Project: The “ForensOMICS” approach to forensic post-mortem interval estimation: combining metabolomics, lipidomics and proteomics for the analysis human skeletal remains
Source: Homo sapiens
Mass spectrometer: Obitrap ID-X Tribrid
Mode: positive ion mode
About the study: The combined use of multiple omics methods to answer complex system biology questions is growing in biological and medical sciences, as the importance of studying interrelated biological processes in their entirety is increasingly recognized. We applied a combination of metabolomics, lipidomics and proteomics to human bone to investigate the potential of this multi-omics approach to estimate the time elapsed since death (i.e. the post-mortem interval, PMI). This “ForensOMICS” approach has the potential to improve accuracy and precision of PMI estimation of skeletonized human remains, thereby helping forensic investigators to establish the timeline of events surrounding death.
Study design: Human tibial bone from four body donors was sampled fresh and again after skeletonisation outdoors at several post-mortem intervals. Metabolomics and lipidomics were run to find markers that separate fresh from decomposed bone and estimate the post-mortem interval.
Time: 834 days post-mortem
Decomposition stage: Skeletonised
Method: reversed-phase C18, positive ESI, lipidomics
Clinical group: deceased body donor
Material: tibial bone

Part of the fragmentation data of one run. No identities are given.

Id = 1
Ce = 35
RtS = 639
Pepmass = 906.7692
* 95.0853/583
* 114.0541/304
* 172.8372/376
* 293.2118/534
* 336.1106/450
* 386.8958/446
* 573.4925/661
* 577.5247/500
* 603.5275/610
* 616.0714/476
* 633.5071/999

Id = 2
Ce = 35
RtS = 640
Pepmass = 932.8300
* 102.0324/143
* 105.0987/148
* 111.1165/199
* 153.0528/220
* 179.8460/232
* 213.1903/274
* 266.7906/316
* 293.2108/675
* 445.7274/363
* 605.5495/614
* 631.4926/933
* 633.5085/999
* 897.7476/359

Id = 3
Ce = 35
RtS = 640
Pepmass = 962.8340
* 107.9979/71
* 120.0652/75
* 135.0161/79
* 170.0759/106
* 221.0163/101
* 245.8988/108
* 300.1442/239
* 317.3475/107
* 357.4233/112
* 375.2545/122
* 492.7293/134
* 577.5222/141
* 878.2319/117
* 962.8298/999

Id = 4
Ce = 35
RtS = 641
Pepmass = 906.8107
* 95.0852/455
* 108.9869/359
* 132.8273/387
* 348.2399/548
* 577.5181/999
* 633.5110/957
* 657.1851/635
* 735.5303/621
* 794.4984/581
* 870.8336/604
* 879.0760/690

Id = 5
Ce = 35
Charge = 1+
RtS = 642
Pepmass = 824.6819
* 130.0648/999
* 144.0806/17
* 340.3001/698
* 368.3318/660
* 718.5793/12

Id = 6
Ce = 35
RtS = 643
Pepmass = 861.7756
* 92.0205/244
* 93.9357/210
* 132.9878/301
* 133.0855/999
* 177.1125/484
* 181.0343/312
* 185.9110/309
* 199.0938/339
* 230.1578/338
* 265.2552/483
* 279.2309/350
* 281.0069/382
* 571.3447/517
* 742.4500/476

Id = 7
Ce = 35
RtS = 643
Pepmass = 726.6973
* 89.0602/169
* 133.0868/118
* 177.1134/37
* 282.3168/32
* 292.3019/217
* 293.2862/61
* 298.3130/43
* 310.3128/417
* 324.3285/50
* 328.3238/104
* 672.6710/46
* 690.6812/160
* 708.6922/999
* 726.6981/149

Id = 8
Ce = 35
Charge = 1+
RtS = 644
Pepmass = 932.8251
* 172.1214/379
* 181.1238/374
* 206.9642/390
* 244.8772/414
* 261.2211/557
* 369.0775/572
* 393.9721/414
* 565.6818/489
* 587.5033/568
* 605.5501/559
* 631.8168/448
* 633.5064/753
* 902.9117/439
* 932.8203/999

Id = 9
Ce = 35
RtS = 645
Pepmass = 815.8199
* 105.0696/57
* 106.0730/8
* 184.0733/5
* 383.3313/8
* 710.7531/5
* 711.7567/35
* 815.8193/999

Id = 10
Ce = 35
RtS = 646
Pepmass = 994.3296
* 133.0860/248
* 149.0446/239
* 167.0552/193
* 221.0843/531
* 225.0426/852
* 225.8892/243
* 239.0943/999
* 272.2284/189
* 281.0501/335
* 295.1028/378
* 299.0613/764
* 359.2480/209
* 369.1231/646
* 456.6514/207

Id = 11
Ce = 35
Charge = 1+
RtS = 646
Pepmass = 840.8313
* 105.0696/57
* 227.2000/8
* 736.7695/34
* 840.8310/999

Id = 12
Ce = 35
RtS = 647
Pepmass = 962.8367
* 124.1011/108
* 148.0571/130
* 152.8448/123
* 375.3474/175
* 405.0174/177
* 558.8927/165
* 582.0684/165
* 600.5601/162
* 962.8300/999

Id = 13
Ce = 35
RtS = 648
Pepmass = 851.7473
* 130.0650/999
* 131.0683/233
* 132.8409/126
* 179.0103/130
* 185.1158/139
* 230.2460/158
* 277.8846/143
* 366.3166/726
* 367.3199/279
* 368.3322/583
* 369.3357/526
* 508.2973/170
* 683.1810/152
* 708.7395/301

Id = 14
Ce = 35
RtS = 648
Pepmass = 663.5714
* 147.1163/90
* 161.1323/41
* 251.0463/43
* 268.2633/77
* 277.2155/44
* 327.0777/312
* 369.3524/168
* 383.1413/476
* 439.2034/566
* 495.2663/999
* 551.3281/474
* 607.3911/510
* 618.6168/79
* 663.5620/50

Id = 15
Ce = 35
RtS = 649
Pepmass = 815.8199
* 105.0697/49
* 106.0730/7
* 184.0732/12
* 383.3312/16
* 533.4545/14
* 587.5013/18
* 711.7571/29
* 815.8195/999

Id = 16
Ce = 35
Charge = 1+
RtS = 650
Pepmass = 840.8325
* 105.0696/69
* 227.2008/7
* 368.3331/5
* 734.7563/6
* 736.7690/39
* 840.8312/999

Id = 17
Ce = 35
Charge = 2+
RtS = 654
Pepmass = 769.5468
* 133.0858/899
* 173.4574/999
* 173.4670/340
* 175.0964/98
* 177.1121/343
* 221.1382/226
* 283.1756/108
* 341.3421/207
* 761.0306/96
* 769.5454/140
* 960.5939/116
* 1004.6235/104
* 1212.8806/102
* 1257.9102/127

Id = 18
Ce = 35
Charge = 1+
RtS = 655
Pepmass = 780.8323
* 710.7538/154
* 780.8314/999

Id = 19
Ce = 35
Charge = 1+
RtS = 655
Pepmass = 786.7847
* 105.0697/11
* 682.7231/21
* 786.7851/999

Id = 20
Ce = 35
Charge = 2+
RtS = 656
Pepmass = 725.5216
* 133.0857/469
* 165.0909/179
* 173.4574/999
* 173.4666/366
* 177.1122/363
* 202.3154/116
* 221.1386/128
* 501.9375/112
* 551.7289/111
* 717.5059/126
* 718.0135/144
* 845.7949/109
* 922.6491/122
* 982.1672/145

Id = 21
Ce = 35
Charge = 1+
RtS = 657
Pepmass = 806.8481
* 89.6481/11
* 89.6518/17
* 173.4564/11
* 736.6944/6
* 736.7697/152
* 806.8472/999

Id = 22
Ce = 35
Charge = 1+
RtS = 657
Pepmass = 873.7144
* 180.9280/335
* 222.2159/389
* 239.7394/416
* 244.0312/341
* 245.7418/343
* 263.0721/361
* 369.3283/379
* 536.0092/383
* 575.5029/603
* 576.1290/375
* 577.5178/999
* 578.5201/518
* 601.5196/542
* 618.5163/901

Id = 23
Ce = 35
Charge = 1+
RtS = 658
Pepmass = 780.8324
* 710.7538/138
* 780.8312/999

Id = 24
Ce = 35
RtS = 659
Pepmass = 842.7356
* 95.0854/49
* 99.1082/49
* 107.0259/53
* 109.1012/85
* 248.7635/75
* 334.3204/77
* 368.9842/88
* 439.3408/85
* 467.3738/999
* 509.4197/84
* 551.5024/318
* 602.7994/106
* 797.6410/254
* 842.7330/856

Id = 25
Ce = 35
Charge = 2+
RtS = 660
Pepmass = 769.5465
* 133.0857/737
* 173.4548/193
* 173.4637/999
* 177.1120/319
* 221.1379/214
* 229.6513/92
* 270.2346/109
* 552.7719/93
* 621.3107/101
* 646.9562/115
* 751.7375/98
* 769.5475/246
* 1128.6930/126
* 1138.5845/97

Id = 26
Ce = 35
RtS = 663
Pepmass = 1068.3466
* 149.0447/396
* 221.0839/474
* 225.0423/748
* 239.0945/979
* 281.0499/473
* 295.1040/457
* 299.0615/999
* 369.1245/427
* 375.1036/411
* 496.2157/376
* 496.8214/379
* 525.3332/338
* 924.9210/393
* 1060.7745/424

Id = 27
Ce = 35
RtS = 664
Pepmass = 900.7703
* 95.0854/211
* 246.8701/205
* 354.0670/220
* 354.3015/241
* 447.7507/224
* 515.0723/251
* 581.3441/256
* 601.5153/360
* 603.5393/305
* 615.4974/329
* 617.5131/319
* 618.5156/544
* 730.9256/247
* 900.7646/999

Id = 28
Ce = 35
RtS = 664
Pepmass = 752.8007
* 89.0594/7
* 148.0225/6
* 227.2002/18
* 241.3052/6
* 427.3977/8
* 437.3322/6
* 481.4252/11
* 493.4248/9
* 498.4551/7
* 521.4556/10
* 675.2216/7
* 682.7219/28
* 711.3837/8
* 752.8007/999

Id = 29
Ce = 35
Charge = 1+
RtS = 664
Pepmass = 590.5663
* 173.4632/14
* 590.5660/999

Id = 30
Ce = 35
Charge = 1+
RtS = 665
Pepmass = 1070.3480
* 150.9556/693
* 153.8460/580
* 159.0775/744
* 199.1453/829
* 205.1592/883
* 220.7836/784
* 299.0608/999
* 397.0668/851
* 904.9227/860

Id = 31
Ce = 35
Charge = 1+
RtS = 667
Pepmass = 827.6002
* 95.0855/41
* 135.1166/53
* 137.0595/66
* 145.1017/24
* 149.1322/28
* 191.1061/37
* 247.2417/95
* 260.9310/32
* 275.2368/47
* 277.2319/34
* 300.0676/33
* 399.3263/999
* 538.4300/37
* 827.6004/768

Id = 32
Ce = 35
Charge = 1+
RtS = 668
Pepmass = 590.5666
* 173.4595/19
* 590.5659/999

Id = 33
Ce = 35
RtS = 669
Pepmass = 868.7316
* 95.0854/330
* 205.9016/209
* 340.7534/204
* 398.1383/205
* 443.2545/189
* 551.5045/715
* 571.4720/531
* 577.5191/999
* 597.4873/510
* 618.5160/207
* 676.0303/191
* 746.1851/218
* 785.2721/193
* 850.6044/279

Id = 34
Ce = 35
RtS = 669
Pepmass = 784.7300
* 95.0855/758
* 109.1010/614
* 121.1012/753
* 149.1326/679
* 203.8834/552
* 292.7601/572
* 303.1686/562
* 545.3345/587
* 567.0232/593
* 580.1656/632
* 641.1768/698
* 645.5310/572
* 655.3624/623
* 784.7394/999

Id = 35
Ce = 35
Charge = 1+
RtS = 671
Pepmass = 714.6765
* 85.9298/153
* 89.0601/153
* 133.0864/170
* 270.0784/165
* 283.2645/183
* 306.3787/154
* 321.3579/156
* 367.3394/175
* 369.3543/999
* 409.1608/171
* 714.6780/369

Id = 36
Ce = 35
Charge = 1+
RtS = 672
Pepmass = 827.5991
* 95.0853/33
* 109.1011/29
* 135.1165/33
* 137.0596/49
* 163.1482/28
* 170.0969/26
* 247.2413/66
* 275.2365/40
* 376.1195/24
* 381.3162/52
* 388.4022/29
* 399.3264/999
* 809.6322/43
* 827.6006/931

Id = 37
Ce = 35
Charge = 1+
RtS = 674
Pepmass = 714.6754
* 89.0599/127
* 94.0140/105
* 114.1326/107
* 125.9252/104
* 179.1480/118
* 255.8271/115
* 299.2595/271
* 359.3683/113
* 371.3690/115
* 399.3996/142
* 484.9987/107
* 502.6008/124
* 562.4302/118
* 714.6782/999

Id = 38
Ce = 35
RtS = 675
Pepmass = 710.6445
* 161.1326/99
* 215.1818/88
* 367.3394/701
* 369.3553/999
* 496.2689/135
* 594.3879/105
* 656.4626/111
* 665.4647/228
* 692.6959/234
* 710.6492/451

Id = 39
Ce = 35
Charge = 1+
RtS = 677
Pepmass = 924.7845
* 95.0853/679
* 109.1011/519
* 130.0655/428
* 133.0858/999
* 346.2758/534
* 410.4437/434
* 460.5209/428
* 493.3896/772
* 495.4031/615
* 521.4203/980
* 553.4639/428
* 577.5152/898
* 604.0759/457
* 893.8658/438

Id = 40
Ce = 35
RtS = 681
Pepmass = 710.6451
* 89.0602/662
* 133.0865/261
* 213.9350/203
* 337.9919/242
* 384.9410/192
* 441.2129/374
* 496.2742/473
* 497.2775/510
* 553.3397/308
* 609.4041/334
* 665.4665/999

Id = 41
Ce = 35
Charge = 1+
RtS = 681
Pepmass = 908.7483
* 95.9919/347
* 122.0593/445
* 133.0859/999
* 147.0017/462
* 180.9109/493
* 208.8206/604
* 307.7685/674
* 321.8596/541
* 473.3432/587
* 509.4214/612
* 532.8328/643
* 592.0964/674

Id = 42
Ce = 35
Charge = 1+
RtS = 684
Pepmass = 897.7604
* 109.1010/51
* 319.2258/68
* 368.3309/56
* 493.3873/56
* 496.4089/67
* 552.5043/48
* 600.5045/47
* 606.5497/61
* 615.4933/58
* 641.5112/62
* 705.9829/48
* 786.1685/47
* 880.7527/54
* 897.7515/999

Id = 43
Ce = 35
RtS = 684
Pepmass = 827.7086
* 162.1114/324
* 165.0909/314
* 169.0932/262
* 170.8870/407
* 198.0285/344
* 399.3378/999
* 486.8326/351
* 500.4825/442
* 583.9924/356
* 643.9627/402
* 701.6240/406
* 718.9971/406
* 764.7240/605
* 782.7384/650

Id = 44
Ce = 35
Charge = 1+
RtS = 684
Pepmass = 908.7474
* 95.0855/439
* 104.0872/333
* 130.0544/332
* 197.0807/999
* 271.7134/537
* 274.8420/524
* 326.7149/529
* 362.4470/592
* 452.3136/503
* 611.2048/523
* 619.7587/529
* 904.8513/508

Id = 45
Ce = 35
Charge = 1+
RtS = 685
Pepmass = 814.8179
* 89.0595/9
* 105.0696/12
* 133.0857/7
* 710.7538/19
* 814.8159/999

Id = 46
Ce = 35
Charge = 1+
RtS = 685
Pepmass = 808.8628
* 89.8721/11
* 89.8757/16
* 738.7854/118
* 808.8630/999

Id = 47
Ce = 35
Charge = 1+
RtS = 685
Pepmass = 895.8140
* 144.9591/374
* 291.9206/430
* 306.2724/479
* 321.2398/542
* 338.3581/416
* 430.1075/440
* 493.3890/999
* 494.3934/950
* 495.4061/647
* 496.4070/958
* 606.5585/682
* 615.4988/591
* 641.3328/440
* 641.5120/589

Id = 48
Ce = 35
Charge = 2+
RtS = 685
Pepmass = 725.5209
* 124.0806/78
* 133.0858/466
* 173.4578/999
* 173.4672/292
* 177.1125/197
* 199.1249/75
* 221.1380/102
* 349.8452/75
* 364.9217/73
* 396.2734/72
* 402.3121/73
* 659.9280/93
* 707.7088/126
* 1061.5511/78

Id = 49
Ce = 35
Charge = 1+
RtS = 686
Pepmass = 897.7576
* 95.0515/273
* 109.1009/344
* 112.0384/298
* 150.1286/315
* 173.9947/408
* 174.0200/379
* 198.8880/476
* 418.8107/489
* 467.3741/721
* 468.3784/890
* 495.4024/992
* 496.4095/999
* 609.9347/452
* 638.9061/498

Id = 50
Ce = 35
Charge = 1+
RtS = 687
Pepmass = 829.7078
* 284.1040/310
* 297.1129/161
* 299.1280/999
* 300.1313/606
* 354.9579/136
* 384.3336/175
* 385.3441/141
* 531.4393/157
* 533.4583/151
* 551.4045/250
* 559.4727/338
* 563.4129/166
* 564.4127/315
* 728.7339/140

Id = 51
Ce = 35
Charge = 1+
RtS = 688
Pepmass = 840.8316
* 105.0696/9
* 210.2137/5
* 227.2002/7
* 736.7690/16
* 840.8313/999

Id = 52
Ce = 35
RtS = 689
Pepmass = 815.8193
* 90.6450/11
* 90.6486/17
* 105.0696/10
* 173.4545/12
* 173.4641/36
* 711.7564/13
* 815.8195/999

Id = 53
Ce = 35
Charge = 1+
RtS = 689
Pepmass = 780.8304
* 509.4577/10
* 521.4586/10
* 535.4722/8
* 710.7537/43
* 780.8318/999

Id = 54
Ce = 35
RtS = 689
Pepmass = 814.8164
* 89.0594/15
* 105.0697/13
* 133.0857/12
* 177.1118/7
* 710.7540/22
* 814.8158/999

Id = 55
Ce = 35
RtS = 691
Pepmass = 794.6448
* 95.0853/44
* 494.4294/56
* 495.4344/45
* 496.4442/45
* 515.3520/89
* 520.4449/55
* 521.4490/84
* 522.4594/54
* 523.4628/53
* 548.4745/45
* 549.4794/52
* 551.4950/42
* 577.5099/60
* 777.6178/999

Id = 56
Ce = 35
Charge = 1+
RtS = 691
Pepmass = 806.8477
* 356.4249/5
* 489.4397/6
* 521.4568/6
* 535.4725/33
* 547.4734/9
* 736.7695/35
* 806.8471/999

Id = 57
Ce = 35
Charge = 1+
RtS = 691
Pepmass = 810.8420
* 90.0920/10
* 90.0956/18
* 766.8157/35
* 810.8419/999

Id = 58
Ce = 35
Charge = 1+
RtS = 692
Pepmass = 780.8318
* 509.4569/12
* 521.4571/9
* 535.4738/7
* 710.7534/44
* 780.8314/999

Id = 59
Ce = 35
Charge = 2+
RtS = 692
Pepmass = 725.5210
* 133.0856/908
* 140.6738/136
* 147.3311/134
* 147.3407/152
* 147.3508/174
* 147.3599/445
* 147.3702/220
* 173.4629/999
* 177.1119/377
* 221.1378/228
* 384.8687/142
* 406.6416/169
* 793.1519/141
* 980.3089/153

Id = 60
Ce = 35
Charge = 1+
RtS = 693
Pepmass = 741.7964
* 83.9717/6
* 103.1432/8
* 114.8811/8
* 133.0856/12
* 409.7659/13
* 447.6978/17
* 467.4093/16
* 468.4156/23
* 741.7957/999

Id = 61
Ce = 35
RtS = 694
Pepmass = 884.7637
* 95.0850/597
* 105.1396/508
* 116.0291/612
* 172.9153/726
* 227.2002/881
* 355.8507/822
* 459.2281/870
* 465.3966/869
* 587.8007/999

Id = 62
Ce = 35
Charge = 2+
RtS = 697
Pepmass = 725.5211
* 133.0857/936
* 134.0891/115
* 173.4622/999
* 177.1120/618
* 221.1383/187
* 283.1751/95
* 341.3420/100
* 353.2171/107
* 397.2430/93
* 717.5084/226
* 718.0092/107
* 917.5747/103
* 1081.7965/113
* 1169.8518/95

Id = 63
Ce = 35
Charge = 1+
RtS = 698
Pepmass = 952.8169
* 105.0696/656
* 176.1124/730
* 242.9283/699
* 267.1884/693
* 357.9354/826
* 369.3505/999
* 407.2516/739
* 427.0002/862
* 495.3956/911
* 524.6677/798
* 685.0545/759
* 721.6899/813
* 791.6212/969
* 945.1616/827

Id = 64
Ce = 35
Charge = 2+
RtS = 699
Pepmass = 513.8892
* 133.0858/999
* 134.0893/145
* 173.4547/256
* 173.4642/857
* 177.1121/367
* 199.1250/188
* 221.1381/170
* 283.1736/111
* 327.2017/540
* 328.2048/595
* 384.2353/134
* 384.7375/98
* 496.3936/336
* 547.3318/117

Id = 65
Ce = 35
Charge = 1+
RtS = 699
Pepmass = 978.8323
* 136.1799/571
* 142.0663/500
* 207.1591/575
* 341.1344/960
* 450.7071/736
* 467.3883/999
* 617.5104/889
* 696.4427/905
* 701.7578/870
* 915.7368/941

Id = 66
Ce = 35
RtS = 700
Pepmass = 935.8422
* 103.0719/539
* 115.9019/487
* 136.9424/629
* 184.9272/776
* 198.8797/727
* 203.9917/827
* 229.9059/760
* 353.2347/863
* 353.3024/758
* 402.3922/834
* 418.3749/999
* 558.6459/845

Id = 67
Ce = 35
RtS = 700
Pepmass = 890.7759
* 115.1063/543
* 127.9346/574
* 173.1746/743
* 183.2136/628
* 360.0714/865
* 448.2003/999
* 512.1181/856
* 544.6500/979
* 549.4620/777
* 566.8504/799

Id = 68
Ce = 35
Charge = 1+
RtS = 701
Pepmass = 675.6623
* 89.0596/11
* 133.0860/8
* 148.0235/8
* 350.2902/8
* 361.8609/7
* 504.7649/8
* 675.6628/999

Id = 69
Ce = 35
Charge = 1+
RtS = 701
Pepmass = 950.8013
* 113.1037/483
* 126.0762/451
* 126.9815/451
* 133.0856/559
* 138.8495/485
* 183.1629/638
* 204.8891/578
* 456.1709/806
* 456.7872/812
* 462.0997/655
* 493.3891/999
* 494.3934/847
* 617.5685/801
* 694.1943/744

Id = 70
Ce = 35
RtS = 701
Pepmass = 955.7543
* 100.0346/336
* 116.1251/398
* 159.8769/503
* 186.8786/563
* 197.1714/480
* 215.2510/486
* 240.8124/519
* 365.3866/618
* 400.0606/575
* 610.3006/579
* 797.6294/999

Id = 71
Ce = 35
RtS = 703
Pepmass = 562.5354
* 87.0438/5
* 89.0596/13
* 133.0857/8
* 562.5349/999

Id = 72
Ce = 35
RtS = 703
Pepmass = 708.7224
* 130.0660/67
* 227.2024/74
* 312.3284/72
* 327.0807/142
* 368.3925/64
* 383.1443/320
* 396.4235/76
* 439.2075/482
* 495.2704/999
* 551.3333/503
* 607.3963/537
* 663.4592/773
* 690.7181/735
* 708.7301/120

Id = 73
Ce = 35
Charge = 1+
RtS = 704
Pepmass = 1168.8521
* 133.0642/693
* 133.0858/913
* 137.0620/623
* 177.1125/864
* 255.0014/858
* 339.3762/810
* 383.9219/925
* 408.8603/810
* 469.9622/827
* 585.9835/999
* 689.4809/952
* 834.2834/926

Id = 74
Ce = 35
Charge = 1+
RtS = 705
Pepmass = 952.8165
* 103.9866/275
* 104.1105/272
* 215.8747/405
* 264.9170/388
* 290.8004/450
* 322.8035/504
* 494.3936/918
* 605.5422/999

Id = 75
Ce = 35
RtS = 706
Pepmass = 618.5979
* 89.0595/12
* 143.8997/7
* 179.9825/9
* 503.3282/9
* 618.5977/999

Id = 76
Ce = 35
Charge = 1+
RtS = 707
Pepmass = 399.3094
* 67.9574/113
* 84.9426/82
* 111.0440/118
* 147.0654/121
* 159.9545/101
* 296.2960/154
* 317.2077/102
* 352.4010/105
* 399.3087/999

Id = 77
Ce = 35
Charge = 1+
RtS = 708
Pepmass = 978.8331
* 104.9369/530
* 124.0690/612
* 240.8447/866
* 603.5351/999

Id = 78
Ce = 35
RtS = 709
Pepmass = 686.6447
* 81.0698/487
* 89.0596/999
* 106.9071/369
* 132.0026/369
* 133.0858/899
* 191.8352/381
* 241.2152/630
* 309.2955/380
* 310.8816/374
* 367.3366/894
* 368.3398/884
* 369.3424/437
* 381.6905/363
* 621.5936/506

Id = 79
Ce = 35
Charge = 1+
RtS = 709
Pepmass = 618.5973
* 173.4606/22
* 618.5971/999

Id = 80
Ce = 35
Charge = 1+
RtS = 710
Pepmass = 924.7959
* 94.1228/314
* 95.0855/368
* 109.1009/633
* 116.1361/353
* 118.1211/400
* 159.0491/465
* 198.2083/513
* 331.9605/583
* 340.2028/537
* 394.7412/564
* 433.9065/600
* 507.2322/733
* 578.5208/999

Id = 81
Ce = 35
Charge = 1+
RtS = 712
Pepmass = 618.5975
* 618.4774/7
* 618.5969/999
* 618.7169/5

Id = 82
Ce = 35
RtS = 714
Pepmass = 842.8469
* 105.0694/9
* 369.3518/14
* 738.7849/23
* 842.8470/999

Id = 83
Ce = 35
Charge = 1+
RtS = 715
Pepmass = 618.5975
* 173.4586/44
* 618.5970/999

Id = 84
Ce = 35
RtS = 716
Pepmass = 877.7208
* 105.9594/17
* 133.0858/30
* 235.0513/29
* 392.2020/27
* 480.2133/26
* 541.6419/29
* 595.4678/46
* 730.2161/34
* 872.5494/31
* 877.7254/999

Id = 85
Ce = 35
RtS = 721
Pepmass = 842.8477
* 105.0699/16
* 228.0712/17
* 266.7200/17
* 330.7701/17
* 333.0777/17
* 443.0582/20
* 468.8551/21
* 572.5204/20
* 749.4987/23
* 779.6332/19
* 785.4727/21
* 793.4865/28
* 797.6415/44
* 842.8474/999

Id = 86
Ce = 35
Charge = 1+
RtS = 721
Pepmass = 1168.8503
* 111.9589/433
* 127.1628/575
* 133.0857/999
* 141.9128/585
* 152.1335/554
* 194.0996/652
* 929.0427/758

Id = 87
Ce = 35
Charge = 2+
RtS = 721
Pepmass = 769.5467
* 133.0857/678
* 173.4583/999
* 177.1120/330
* 219.1230/96
* 221.1383/191
* 341.3424/96
* 353.2173/109
* 495.4435/200
* 496.4449/527
* 523.4725/152
* 524.4758/382
* 769.5456/115
* 907.6677/96
* 1301.9240/100

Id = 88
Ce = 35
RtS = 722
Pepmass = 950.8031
* 97.9890/482
* 116.9514/606
* 119.9151/514
* 147.9257/699
* 153.8664/648
* 157.9163/780
* 173.8967/879
* 293.8584/817
* 319.8516/828
* 322.1779/907
* 375.7939/953
* 386.2710/847
* 491.8491/979
* 654.5529/999

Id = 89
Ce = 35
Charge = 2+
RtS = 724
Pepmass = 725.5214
* 133.0857/999
* 173.4561/707
* 173.4657/734
* 177.1118/438
* 178.1156/128
* 221.1387/135
* 251.6656/126
* 341.3431/186
* 708.7275/202
* 717.5099/207
* 1004.6247/153
* 1049.6499/142
* 1065.0088/137
* 1213.8804/143

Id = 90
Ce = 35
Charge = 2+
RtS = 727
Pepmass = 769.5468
* 133.0858/664
* 173.4599/999
* 175.0965/83
* 177.1119/307
* 207.7788/86
* 221.1386/86
* 341.3422/140
* 647.0214/86
* 769.5477/150
* 945.8963/81
* 998.4305/82
* 1048.6372/96
* 1358.1027/80
* 1390.0028/78

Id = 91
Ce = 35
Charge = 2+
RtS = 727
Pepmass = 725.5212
* 133.0858/772
* 173.4554/551
* 173.4648/999
* 177.1120/264
* 221.1382/139
* 309.1921/158
* 341.3409/244
* 353.2167/143
* 476.8507/127
* 717.5110/149
* 840.1963/126
* 916.5616/129
* 968.6117/128
* 1054.8425/125
